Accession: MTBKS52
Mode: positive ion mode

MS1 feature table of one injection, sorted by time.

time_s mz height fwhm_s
843 138.987 1.3e1 8
844 114.020 1.0e1 9
844 113.969 1.8e1 8
844 117.968 1.2e1 9
845 618.612 1.0e1 6
845 223.994 2.2e1 10
845 142.999 1.8e1 5
845 795.554 1.6e1 4
845 526.444 1.3e1 4
846 243.896 4.2e1 5
846 156.996 1.3e1 7
847 145.959 2.7e1 20
847 284.916 2.1e1 5
848 746.577 1.6e1 8
848 352.324 2.0e1 5
849 125.974 1.2e1 8
849 141.002 4.3e1 11
849 245.885 2.0e1 7
849 101.509 1.4e1 10
849 128.952 1.0e1 2
850 223.998 1.7e1 4
850 702.538 1.6e1 8
850 101.013 1.1e1 6
851 144.982 1.8e1 9
851 241.894 1.7e1 5
851 149.034 1.0e1 7
851 244.888 9.1e0 4
851 335.159 2.7e1 6
851 760.568 1.2e1 3
852 182.967 3.6e1 4
852 101.073 2.0e1 33
853 733.452 1.3e1 2
853 399.305 9.3e0 4
853 140.997 3.5e1 5
853 284.921 1.9e1 3
853 100.958 1.6e1 5
853 311.258 1.3e1 5
853 313.930 9.2e0 3
854 286.916 1.2e1 3
854 337.281 9.8e0 4
854 531.412 3.5e1 6
854 223.994 2.0e1 6
854 138.983 1.4e1 6
854 158.963 1.3e1 4
855 112.520 3.4e1 78
855 733.461 2.3e1 3
855 143.000 1.3e1 6
855 244.890 1.1e1 4
855 497.317 1.6e1 3
855 614.517 1.3e1 3
855 580.585 1.1e1 4
855 125.974 1.0e1 6
856 549.417 1.9e1 8
856 141.962 2.3e1 4
856 600.446 1.4e1 3
856 790.587 1.3e1 9
857 141.002 4.7e1 3
857 391.306 1.0e1 4
858 141.992 3.0e1 4
858 639.171 1.3e1 3
858 615.405 1.3e1 5
858 606.593 1.2e1 5
859 182.971 3.8e1 11
859 337.277 9.1e0 6
859 552.551 1.2e1 4
860 616.415 2.4e1 4
860 223.998 2.2e1 11
860 114.017 1.5e1 4
860 633.436 3.2e1 4
860 245.890 2.7e1 7
860 617.440 2.7e1 5
860 618.429 1.6e1 3
860 100.961 1.3e1 4
861 599.427 2.9e1 4
861 110.021 1.9e1 7
861 101.510 1.3e1 8
861 504.472 9.5e0 4
862 165.997 1.9e1 8
862 154.972 9.1e0 6
862 141.989 3.7e1 5
862 566.579 1.3e1 5
862 466.268 1.3e1 5
863 245.892 2.2e1 4
863 466.424 1.4e1 3
863 156.997 1.4e1 11
863 408.376 1.2e1 2
863 570.464 1.1e1 6
864 141.001 4.3e1 12
864 182.969 3.0e1 7
864 536.525 1.1e1 4
864 450.417 1.0e1 5
864 142.994 2.2e1 16
864 452.408 1.4e1 3
865 256.924 1.2e1 8
865 562.555 1.1e1 6
865 524.524 1.1e1 8
865 616.586 1.0e1 6
865 620.608 9.1e0 5
866 141.986 4.1e1 9
866 408.370 1.4e1 6
866 606.591 1.1e1 5
866 311.274 1.3e1 4
866 482.477 1.2e1 2
867 422.394 2.1e1 4
867 506.482 9.6e0 4
867 465.272 4.2e1 6
867 186.991 2.5e1 5
867 313.275 1.9e1 4
868 245.887 3.0e1 14
868 156.996 1.3e1 3
868 442.460 9.2e0 5
869 145.958 2.7e1 12
869 241.892 2.0e1 4
869 552.560 1.7e1 6
869 505.260 1.2e1 7
869 100.012 2.0e1 3
869 311.266 1.7e1 3
869 338.344 1.7e1 4
869 113.968 1.6e1 10
870 596.640 1.3e1 5
870 550.534 1.5e1 10
870 592.590 1.2e1 3
870 482.416 1.1e1 5
870 522.503 1.1e1 5
871 447.254 4.3e1 4
871 539.195 1.6e1 5
871 144.988 1.3e1 7
871 492.465 1.1e1 4
872 520.502 1.2e1 6
872 271.103 1.1e1 5
872 256.924 1.1e1 4
872 443.341 1.0e1 4
873 101.072 2.8e1 18
873 580.574 1.7e1 4
873 574.529 1.0e1 5
874 453.797 1.5e1 10
874 552.572 1.4e1 6
874 546.499 1.3e1 5
875 145.961 2.8e1 9
875 408.369 9.5e0 4
876 142.997 1.8e1 13
876 465.272 4.8e1 5
876 566.579 1.7e1 3
877 270.100 1.8e1 13
877 540.545 1.4e1 4
877 518.491 1.3e1 7
877 648.646 9.1e0 5
877 101.075 2.6e1 6
877 576.550 1.0e1 4
878 541.195 1.5e1 6
878 480.466 1.9e1 7
878 494.471 1.3e1 2
878 553.557 1.0e1 9
879 498.515 1.2e1 4
879 256.266 5.0e1 8
879 636.654 1.4e1 5
879 650.666 1.3e1 5
880 256.272 4.6e1 6
880 313.282 3.0e1 6
880 158.976 1.2e1 5
880 440.433 1.2e1 3
880 538.539 1.5e1 8
880 101.010 1.0e1 5
881 552.559 1.9e1 12
881 540.564 1.2e1 5
881 619.586 1.0e1 5
881 715.211 9.1e0 5
881 496.500 1.9e1 5
881 311.259 1.7e1 5
881 618.607 1.2e1 5
881 540.555 1.1e1 5
881 494.803 9.1e0 4
882 186.989 3.1e1 8
882 662.680 1.8e1 3
882 660.656 1.0e1 5
882 145.960 2.8e1 6
882 520.496 1.7e1 3
883 245.890 2.6e1 5
883 110.019 1.9e1 4
883 606.594 1.6e1 5
883 256.920 1.4e1 6
883 532.492 1.1e1 5
883 138.990 1.0e1 4
883 284.915 2.5e1 6
883 506.485 1.6e1 6
883 560.524 1.4e1 4
884 165.997 1.7e1 4
884 101.013 1.4e1 20
884 636.648 1.1e1 3
884 550.543 1.9e1 5
885 101.075 2.9e1 5
885 566.573 1.5e1 4
885 606.612 1.4e1 5
885 543.213 1.0e1 8
885 622.625 1.7e1 4
885 165.992 1.6e1 5
885 596.628 1.3e1 5
886 182.969 2.6e1 4
886 270.097 1.8e1 6
886 117.964 1.2e1 13
